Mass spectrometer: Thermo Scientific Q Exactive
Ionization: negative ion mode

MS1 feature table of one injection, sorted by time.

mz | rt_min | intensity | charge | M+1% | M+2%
291.066 | 10.88 | 5.9e4 | - | - | -
138.988 | 10.88 | 4.7e4 | - | - | -
134.866 | 10.88 | 4.2e4 | - | - | -
234.041 | 10.88 | 3.8e4 | - | - | -
123.902 | 10.91 | 4.2e5 | - | - | -
125.900 | 10.91 | 1.7e5 | - | - | -
125.899 | 10.91 | 1.3e5 | - | - | -
132.868 | 10.91 | 1.1e5 | - | - | -
293.176 | 10.91 | 1.1e5 | - | - | -
122.022 | 10.91 | 7.4e4 | - | - | -
238.067 | 10.91 | 6.9e4 | - | - | -
258.083 | 10.91 | 6.0e4 | - | - | -
114.056 | 10.91 | 5.8e4 | - | - | -
134.973 | 10.91 | 5.6e4 | - | - | -
114.937 | 10.91 | 5.3e4 | - | - | -
262.028 | 10.91 | 5.1e4 | - | - | -
89.926 | 10.91 | 4.0e4 | - | - | -
80.917 | 10.91 | 3.9e4 | - | - | -
78.919 | 10.91 | 3.7e4 | - | - | -
225.015 | 10.93 | 1.2e5 | - | - | -
120.016 | 10.93 | 9.4e4 | - | - | -
214.049 | 10.93 | 7.5e4 | - | - | -
166.014 | 10.93 | 7.3e4 | - | - | -
134.865 | 10.93 | 7.1e4 | - | - | -
222.016 | 10.93 | 6.6e4 | - | - | -
102.056 | 10.93 | 3.8e4 | - | - | -
121.072 | 10.93 | 3.7e4 | - | - | -
126.905 | 10.95 | 4.2e5 | - | - | -
95.980 | 10.95 | 2.3e5 | - | - | -
127.897 | 10.95 | 5.4e4 | - | - | -
174.030 | 10.95 | 4.4e4 | - | - | -
76.970 | 10.98 | 3.9e5 | - | - | -
87.045 | 10.98 | 3.6e5 | - | - | -
116.057 | 10.98 | 2.4e5 | - | - | -
115.007 | 10.98 | 5.1e4 | - | - | -
116.043 | 10.98 | 3.9e4 | - | - | -
98.949 | 10.98 | 3.7e4 | - | - | -
96.977 | 11.00 | 1.6e5 | - | - | -
258.921 | 11.00 | 5.6e4 | - | - | -
225.052 | 11.00 | 4.5e4 | - | - | -
276.932 | 11.00 | 3.8e4 | - | - | -
112.052 | 11.02 | 3.1e5 | - | - | -
107.036 | 11.02 | 1.0e5 | - | - | -
155.083 | 11.02 | 5.9e4 | - | - | -
91.030 | 11.02 | 5.1e4 | - | - | -
124.052 | 11.02 | 4.0e4 | - | - | -
116.087 | 11.05 | 1.0e5 | - | - | -
157.098 | 11.05 | 8.2e4 | - | - | -
116.090 | 11.05 | 7.8e4 | - | - | -
138.020 | 11.07 | 2.5e5 | - | - | -
131.035 | 11.10 | 2.7e5 | - | - | -
80.012 | 11.10 | 4.1e4 | - | - | -
172.958 | 11.14 | 4.2e5 | - | - | -
130.040 | 11.14 | 1.4e5 | - | - | -
94.951 | 11.14 | 7.1e4 | - | - | -
182.988 | 11.14 | 5.6e4 | - | - | -
180.926 | 11.14 | 4.6e4 | - | - | -
181.009 | 11.17 | 3.3e5 | - | - | -
211.000 | 11.17 | 8.7e4 | - | - | -
95.010 | 11.17 | 5.7e4 | - | - | -
101.981 | 11.17 | 5.5e4 | - | - | -
188.939 | 11.19 | 1.8e5 | - | - | -
246.981 | 11.19 | 9.0e4 | - | - | -
294.904 | 11.19 | 7.2e4 | - | - | -
286.974 | 11.19 | 4.9e4 | - | - | -
310.935 | 11.19 | 4.4e4 | - | - | -
173.957 | 11.19 | 4.3e4 | - | - | -
162.960 | 11.22 | 2.8e5 | - | - | -
270.942 | 11.22 | 8.6e4 | - | - | -
144.975 | 11.22 | 8.3e4 | - | - | -
122.967 | 11.22 | 4.8e4 | - | - | -
244.906 | 11.22 | 3.7e4 | - | - | -
100.986 | 11.24 | 1.1e5 | - | - | -
143.991 | 11.24 | 7.0e4 | - | - | -
204.913 | 11.24 | 5.5e4 | - | - | -
206.950 | 11.24 | 4.3e4 | - | - | -
334.896 | 11.24 | 3.8e4 | - | - | -
204.971 | 11.26 | 2.0e5 | - | - | -
228.932 | 11.26 | 1.7e5 | - | - | -
145.051 | 11.26 | 1.3e5 | - | - | -
96.985 | 11.26 | 4.2e4 | - | - | -
140.964 | 11.29 | 8.3e4 | - | - | -
135.895 | 11.29 | 4.2e4 | - | - | -
134.895 | 11.31 | 3.7e5 | - | - | -
141.071 | 11.31 | 7.7e4 | - | - | -
136.892 | 11.34 | 1.2e5 | - | - | -
236.953 | 11.34 | 8.4e4 | - | - | -
195.906 | 11.34 | 6.6e4 | - | - | -
116.112 | 11.36 | 3.5e5 | - | - | -
116.032 | 11.38 | 2.8e5 | - | - | -
117.929 | 11.38 | 2.5e5 | - | - | -
115.007 | 11.38 | 8.4e4 | - | - | -
116.972 | 11.38 | 6.8e4 | - | - | -
247.949 | 11.38 | 6.4e4 | - | - | -
122.045 | 11.41 | 2.8e5 | - | - | -
87.027 | 11.41 | 1.9e5 | - | - | -
76.039 | 11.41 | 1.5e5 | - | - | -
283.998 | 11.41 | 5.4e4 | - | - | -
156.005 | 11.41 | 3.7e4 | - | - | -
148.052 | 11.43 | 4.1e5 | - | - | -
251.048 | 11.43 | 1.2e5 | - | - | -
144.027 | 11.43 | 4.3e4 | - | - | -
102.064 | 11.43 | 3.7e4 | - | - | -
359.125 | 11.45 | 3.8e5 | 1 | 17 | -
250.076 | 11.45 | 1.5e5 | - | - | -
475.133 | 11.45 | 1.4e5 | - | - | -
381.107 | 11.45 | 7.0e4 | - | - | -
114.016 | 11.45 | 4.8e4 | - | - | -
158.939 | 11.48 | 1.6e5 | - | - | -
110.045 | 11.48 | 1.0e5 | - | - | -
135.030 | 11.48 | 5.2e4 | - | - | -
110.976 | 11.48 | 4.0e4 | - | - | -
145.030 | 11.50 | 3.4e5 | - | - | -
76.039 | 11.50 | 3.4e5 | - | - | -
116.035 | 11.50 | 7.4e4 | - | - | -
114.992 | 11.50 | 5.0e4 | - | - | -
287.090 | 11.50 | 4.6e4 | - | - | -
155.108 | 11.50 | 4.6e4 | - | - | -
181.009 | 11.50 | 4.4e4 | - | - | -
92.024 | 11.50 | 4.3e4 | - | - | -
158.034 | 11.52 | 1.6e5 | - | - | -
269.059 | 11.52 | 9.1e4 | - | - | -
288.054 | 11.52 | 7.1e4 | - | - | -
223.156 | 11.52 | 5.4e4 | - | - | -
380.147 | 11.52 | 5.3e4 | - | - | -
189.047 | 11.52 | 4.4e4 | - | - | -
84.009 | 11.52 | 4.2e4 | - | - | -
101.013 | 11.52 | 3.7e4 | - | - | -
112.052 | 11.55 | 3.2e5 | - | - | -
207.058 | 11.55 | 2.7e5 | - | - | -
221.157 | 11.55 | 1.7e5 | - | - | -
154.123 | 11.55 | 5.5e4 | - | - | -
517.180 | 11.55 | 5.2e4 | - | - | -
311.169 | 11.57 | 1.3e5 | - | - | -
116.034 | 11.57 | 7.8e4 | - | - | -
316.121 | 11.57 | 6.1e4 | - | - | -
128.005 | 11.57 | 5.6e4 | - | - | -
297.153 | 11.57 | 5.3e4 | - | - | -
207.031 | 11.57 | 4.6e4 | - | - | -
119.046 | 11.57 | 4.0e4 | - | - | -
223.057 | 11.59 | 1.8e5 | - | - | -
86.051 | 11.59 | 1.4e5 | - | - | -
185.101 | 11.59 | 1.3e5 | - | - | -
350.155 | 11.59 | 7.3e4 | - | - | -
195.051 | 11.59 | 6.4e4 | - | - | -
215.033 | 11.59 | 6.3e4 | - | - | -
116.035 | 11.59 | 5.7e4 | - | - | -
301.152 | 11.59 | 5.7e4 | - | - | -
283.053 | 11.59 | 4.5e4 | - | - | -
118.001 | 11.62 | 4.0e5 | - | - | -
110.045 | 11.62 | 2.4e5 | - | - | -
357.109 | 11.62 | 2.1e5 | 1 | 25 | -
120.045 | 11.62 | 2.0e5 | - | - | -
165.059 | 11.62 | 1.2e5 | - | - | -
325.184 | 11.62 | 1.1e5 | - | - | -
334.127 | 11.62 | 1.0e5 | - | - | -
397.156 | 11.62 | 9.6e4 | - | - | -
93.039 | 11.62 | 8.3e4 | - | - | -
147.048 | 11.62 | 7.9e4 | - | - | -
372.160 | 11.62 | 6.3e4 | - | - | -
167.997 | 11.62 | 6.0e4 | - | - | -
243.971 | 11.62 | 5.8e4 | - | - | -
545.208 | 11.62 | 5.3e4 | - | - | -
154.001 | 11.62 | 5.0e4 | - | - | -
135.048 | 11.64 | 3.6e5 | - | - | -
94.039 | 11.64 | 3.1e5 | - | - | -
123.005 | 11.64 | 2.2e5 | - | - | -
91.059 | 11.64 | 2.0e5 | - | - | -
365.140 | 11.64 | 1.9e5 | - | - | -
370.934 | 11.64 | 1.8e5 | - | - | -
201.071 | 11.64 | 1.8e5 | - | - | -
219.010 | 11.64 | 1.6e5 | - | - | -
430.177 | 11.64 | 1.4e5 | - | - | -
76.028 | 11.64 | 1.4e5 | - | - | -
183.994 | 11.64 | 1.4e5 | - | - | -
148.998 | 11.64 | 1.3e5 | - | - | -
619.244 | 11.64 | 1.0e5 | - | - | -
210.076 | 11.64 | 8.5e4 | - | - | -
331.114 | 11.64 | 8.4e4 | - | - | -
365.147 | 11.64 | 8.4e4 | - | - | -
259.077 | 11.64 | 8.1e4 | - | - | -
92.041 | 11.64 | 7.5e4 | - | - | -
255.090 | 11.64 | 7.3e4 | - | - | -
92.024 | 11.64 | 7.3e4 | - | - | -
377.917 | 11.64 | 5.6e4 | - | - | -
559.209 | 11.64 | 4.6e4 | - | - | -
118.082 | 11.66 | 4.0e5 | - | - | -
229.066 | 11.66 | 3.8e5 | - | - | -
102.046 | 11.66 | 3.3e5 | - | - | -
379.379 | 11.66 | 2.5e5 | - | - | -
371.388 | 11.66 | 2.4e5 | - | - | -
88.040 | 11.66 | 2.1e5 | - | - | -
184.152 | 11.66 | 1.7e5 | - | - | -
228.082 | 11.66 | 1.3e5 | - | - | -
156.067 | 11.66 | 1.2e5 | - | - | -
278.118 | 11.66 | 1.1e5 | - | - | -
265.148 | 11.66 | 1.1e5 | - | - | -
107.042 | 11.66 | 1.0e5 | - | - | -
143.035 | 11.66 | 9.5e4 | - | - | -
275.108 | 11.66 | 9.2e4 | - | - | -
